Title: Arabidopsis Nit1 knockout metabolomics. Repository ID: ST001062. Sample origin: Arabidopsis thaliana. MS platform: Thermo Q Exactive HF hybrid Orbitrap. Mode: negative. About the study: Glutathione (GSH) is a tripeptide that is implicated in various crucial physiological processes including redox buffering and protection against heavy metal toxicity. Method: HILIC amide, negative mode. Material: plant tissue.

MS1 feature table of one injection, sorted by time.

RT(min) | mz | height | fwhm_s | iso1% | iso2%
8.13 | 103.002 | 8.2e5 | 5 | - | -
8.13 | 160.061 | 6.9e5 | 3 | - | -
8.13 | 321.059 | 6.6e5 | 6 | - | -
8.13 | 72.992 | 6.1e5 | 4 | - | -
8.13 | 117.018 | 6.0e5 | 9 | - | -
8.13 | 230.043 | 5.9e5 | 3 | - | -
8.13 | 209.013 | 3.3e5 | 9 | - | -
8.14 | 74.023 | 2.9e6 | 3 | - | -
8.14 | 204.051 | 4.2e5 | 2 | - | -
8.15 | 160.024 | 1.5e6 | 2 | - | -
8.15 | 370.099 | 8.8e5 | 2 | - | -
8.15 | 215.023 | 8.7e5 | 3 | - | -
8.15 | 304.034 | 3.0e5 | 3 | - | -
8.16 | 101.023 | 2.3e6 | 2 | 5 | -
8.16 | 128.034 | 1.8e6 | 3 | - | -
8.16 | 131.034 | 1.5e6 | 3 | - | -
8.16 | 243.062 | 1.3e6 | 6 | 11 | -
8.16 | 286.057 | 5.1e5 | 2 | - | -
8.16 | 203.103 | 4.8e5 | 3 | - | -
8.16 | 332.084 | 3.4e5 | 3 | - | -
8.16 | 237.062 | 3.4e5 | 4 | - | -
8.16 | 319.031 | 3.2e5 | 9 | - | -
8.16 | 205.035 | 1.0e6 | 2 | - | -
8.16 | 201.099 | 2.7e5 | 2 | - | -
8.17 | 138.970 | 3.2e6 | 3 | - | -
8.19 | 91.002 | 1.9e6 | 7 | - | -
8.19 | 265.057 | 3.0e5 | 3 | - | -
8.21 | 217.991 | 3.4e5 | 6 | - | -
8.22 | 61.987 | 4.1e6 | 3 | - | -
8.22 | 132.066 | 3.3e6 | 2 | 5 | -
8.22 | 210.007 | 2.7e6 | 2 | 7 | -
8.22 | 124.006 | 1.6e6 | 2 | - | -
8.22 | 231.098 | 1.5e6 | 3 | 10 | -
8.22 | 166.017 | 1.1e6 | 2 | - | -
8.22 | 89.023 | 8.3e5 | 2 | - | -
8.22 | 237.007 | 4.6e5 | 8 | - | -
8.22 | 224.077 | 3.1e5 | 5 | - | -
8.23 | 204.051 | 5.4e5 | 3 | - | -
8.24 | 160.061 | 3.2e6 | 3 | 6 | -
8.24 | 188.056 | 1.7e6 | 4 | 9 | -
8.24 | 271.069 | 6.3e5 | 3 | 9 | 25
8.24 | 353.036 | 6.1e5 | 11 | - | -
8.24 | 256.083 | 4.0e5 | 3 | - | -
8.24 | 335.026 | 3.0e5 | 5 | - | -
8.25 | 300.073 | 5.4e5 | 3 | - | -
8.26 | 255.054 | 3.4e6 | 4 | 11 | -
8.26 | 163.060 | 2.5e6 | 3 | 7 | -
8.26 | 89.023 | 1.8e6 | 3 | 3 | -
8.26 | 146.965 | 1.0e6 | 3 | - | -
8.26 | 402.089 | 7.5e5 | 2 | - | -
8.26 | 174.040 | 7.3e5 | 3 | - | -
8.26 | 158.045 | 6.8e5 | 3 | - | -
8.26 | 175.060 | 5.4e5 | 8 | - | -
8.26 | 220.046 | 5.1e5 | 2 | 22 | -
8.26 | 254.015 | 4.1e5 | 4 | - | -
8.26 | 113.023 | 3.3e5 | 8 | - | -
8.27 | 131.034 | 2.9e6 | 4 | - | -
8.27 | 74.023 | 2.6e6 | 3 | - | -
8.27 | 71.012 | 1.3e6 | 4 | 4 | -
8.27 | 103.002 | 1.0e6 | 8 | - | -
8.27 | 321.083 | 6.5e5 | 8 | - | -
8.27 | 72.992 | 5.6e5 | 3 | - | -
8.27 | 376.110 | 5.1e5 | 3 | - | -
8.27 | 312.095 | 4.9e5 | 5 | - | -
8.27 | 213.078 | 3.2e5 | 27 | - | -
8.27 | 241.081 | 2.9e5 | 2 | - | -
8.27 | 374.094 | 2.8e5 | 3 | - | -
8.27 | 219.062 | 2.7e5 | 2 | - | -
8.28 | 193.035 | 1.2e6 | 3 | 4 | -
8.28 | 290.088 | 8.7e5 | 4 | 12 | -
8.28 | 245.078 | 7.9e5 | 2 | - | -
8.28 | 205.071 | 4.5e5 | 3 | - | -
8.28 | 291.047 | 3.9e5 | 6 | 12 | -
8.28 | 359.120 | 3.3e5 | 3 | - | -
8.28 | 229.937 | 2.8e5 | 11 | - | -
8.29 | 118.050 | 1.3e6 | 2 | - | -
8.29 | 515.210 | 1.2e6 | 3 | 21 | -
8.29 | 245.114 | 6.5e5 | 3 | - | -
8.30 | 91.002 | 2.0e6 | 10 | - | -
8.30 | 453.102 | 1.5e6 | 6 | 17 | 44
8.30 | 607.174 | 8.7e5 | 2 | 20 | -
8.30 | 460.168 | 4.4e5 | 4 | - | -
8.30 | 550.171 | 2.7e5 | 4 | - | -
8.31 | 101.024 | 6.0e5 | 2 | - | -
8.32 | 491.162 | 4.2e6 | 3 | 16 | 4
8.32 | 521.173 | 1.7e6 | 4 | 20 | -
8.32 | 96.778 | 1.4e6 | 3 | - | -
8.32 | 515.162 | 1.3e6 | 3 | 15 | -
8.32 | 281.088 | 1.3e6 | 3 | - | -
8.32 | 477.149 | 1.0e6 | 3 | 21 | -
8.32 | 623.205 | 8.3e5 | 2 | 25 | -
8.32 | 96.780 | 7.8e5 | 3 | - | -
8.32 | 85.277 | 5.4e5 | 3 | - | -
8.32 | 505.178 | 3.5e5 | 3 | - | -
8.32 | 101.028 | 3.3e5 | 2 | - | -
8.32 | 85.279 | 2.9e5 | 2 | - | -
8.32 | 377.086 | 3.6e6 | 5 | 14 | 33
8.32 | 533.137 | 1.4e6 | 6 | 21 | -
8.32 | 577.163 | 1.3e6 | 5 | 30 | -
8.32 | 549.168 | 1.0e6 | 5 | - | -
8.32 | 89.023 | 1.0e6 | 3 | - | -
8.32 | 101.026 | 6.2e5 | 4 | - | -
8.32 | 232.931 | 6.2e5 | 10 | - | -
8.32 | 61.986 | 5.8e5 | 4 | - | -
8.32 | 431.104 | 4.7e5 | 4 | - | -
8.32 | 729.232 | 4.4e5 | 3 | - | -
8.32 | 261.073 | 4.3e5 | 3 | - | -
8.32 | 100.932 | 4.1e5 | 6 | - | -
8.33 | 311.099 | 4.0e6 | 3 | 11 | -
8.33 | 131.034 | 2.1e6 | 2 | 6 | -
8.33 | 187.941 | 1.6e6 | 10 | - | -
8.33 | 663.200 | 8.0e5 | 5 | 34 | -
8.33 | 653.216 | 3.6e5 | 3 | - | -
8.33 | 471.076 | 2.9e5 | 6 | - | -
8.34 | 502.178 | 9.6e5 | 3 | - | -
8.35 | 160.061 | 2.2e6 | 3 | 8 | -
8.35 | 131.034 | 1.9e6 | 5 | - | -
8.35 | 588.156 | 8.3e5 | 3 | 28 | -
8.36 | 192.069 | 8.9e5 | 3 | 5 | -
8.36 | 132.986 | 4.0e5 | 3 | - | -
8.36 | 604.130 | 3.6e5 | 3 | 23 | -
8.38 | 226.039 | 1.1e6 | 3 | - | -
8.38 | 538.178 | 6.4e5 | 4 | - | -
8.38 | 112.984 | 5.2e5 | 6 | - | -
8.38 | 570.181 | 3.2e5 | 2 | - | -
8.38 | 460.092 | 2.9e5 | 3 | 10 | -
8.38 | 359.120 | 3.5e6 | 4 | 13 | 4
8.38 | 174.040 | 8.7e5 | 3 | - | -
8.38 | 447.136 | 5.6e5 | 5 | 18 | -
8.40 | 376.110 | 4.0e6 | 6 | 13 | 3
8.40 | 349.091 | 3.2e5 | 4 | 9 | 34
8.41 | 531.205 | 1.4e6 | 2 | 22 | -
8.41 | 503.210 | 1.1e6 | 2 | 18 | -
8.41 | 171.077 | 6.6e5 | 4 | - | -
8.41 | 274.066 | 5.3e5 | 3 | - | -
8.41 | 219.051 | 3.3e5 | 3 | - | -
8.42 | 479.162 | 5.1e5 | 5 | 22 | -
8.42 | 105.018 | 4.6e5 | 2 | - | -
8.42 | 523.189 | 3.3e5 | 5 | 20 | -
8.42 | 164.038 | 7.9e5 | 3 | - | -
8.43 | 91.002 | 2.0e6 | 18 | - | -
8.44 | 252.084 | 8.4e5 | 3 | 8 | -
8.44 | 335.062 | 4.5e5 | 4 | - | -
8.44 | 374.094 | 4.5e5 | 2 | - | -
8.44 | 579.179 | 4.3e5 | 2 | - | -
8.44 | 133.021 | 4.0e5 | 2 | - | -
8.44 | 236.077 | 2.8e5 | 2 | - | -
8.45 | 203.103 | 1.8e6 | 2 | - | -
8.45 | 487.178 | 1.6e6 | 3 | 22 | -
8.45 | 459.184 | 1.5e6 | 4 | 18 | -
8.45 | 202.035 | 1.5e6 | 3 | - | -
8.45 | 188.056 | 1.2e6 | 5 | 5 | -
8.45 | 190.071 | 1.1e6 | 2 | - | -
8.45 | 133.017 | 9.8e5 | 2 | - | -
8.45 | 300.057 | 9.6e5 | 1 | - | -
8.45 | 193.035 | 7.4e5 | 3 | - | -
8.45 | 319.091 | 7.1e5 | 2 | - | -
8.45 | 247.094 | 6.3e5 | 4 | - | -
8.45 | 587.161 | 5.9e5 | 2 | - | -
8.45 | 133.020 | 5.8e5 | 3 | - | -
8.45 | 204.051 | 4.9e5 | 2 | - | -
8.45 | 457.168 | 4.0e5 | 3 | - | -
8.45 | 133.004 | 3.6e5 | 2 | - | -
8.45 | 229.083 | 3.6e5 | 3 | - | -
8.45 | 233.030 | 2.9e5 | 2 | - | -
8.45 | 71.012 | 1.6e6 | 5 | - | -
8.45 | 132.984 | 1.2e6 | 6 | - | -
8.45 | 173.008 | 7.5e5 | 4 | - | -
8.45 | 213.049 | 5.6e5 | 5 | - | -
8.45 | 211.028 | 4.1e5 | 4 | - | -
8.45 | 271.057 | 3.8e5 | 2 | - | -
8.47 | 133.041 | 1.1e6 | 5 | - | -
8.47 | 72.992 | 7.5e5 | 4 | - | -
8.47 | 502.147 | 5.4e5 | 2 | - | -
8.47 | 242.080 | 2.4e6 | 4 | - | -
8.47 | 61.260 | 2.2e6 | 2 | - | -
8.47 | 61.261 | 1.1e6 | 2 | - | -
8.47 | 167.044 | 1.0e6 | 4 | - | -
8.47 | 117.018 | 7.9e5 | 4 | - | -
8.47 | 659.268 | 7.8e5 | 2 | - | -
8.47 | 78.958 | 7.3e5 | 3 | - | -
8.47 | 152.995 | 6.9e5 | 2 | - | -
8.47 | 194.049 | 6.8e5 | 4 | - | -
8.47 | 158.045 | 5.4e5 | 6 | - | -
8.47 | 97.039 | 2.9e5 | 3 | - | -
8.48 | 101.071 | 3.0e6 | 3 | - | -
8.48 | 163.060 | 1.7e6 | 4 | - | -
8.48 | 145.542 | 9.1e5 | 4 | - | -
8.48 | 144.581 | 8.6e5 | 4 | - | -
8.48 | 329.087 | 6.8e5 | 4 | - | -
8.49 | 109.040 | 3.9e6 | 3 | - | -
8.49 | 230.013 | 3.3e6 | 2 | - | -
8.49 | 125.035 | 1.9e6 | 3 | - | -
8.49 | 142.950 | 1.4e6 | 3 | - | -
8.49 | 132.986 | 1.0e6 | 3 | - | -
8.49 | 208.057 | 5.9e5 | 4 | - | -
8.49 | 148.032 | 5.1e5 | 5 | - | -
8.49 | 149.086 | 3.6e5 | 2 | - | -
8.49 | 74.023 | 3.5e6 | 2 | - | -
8.49 | 84.044 | 1.4e6 | 2 | - | -
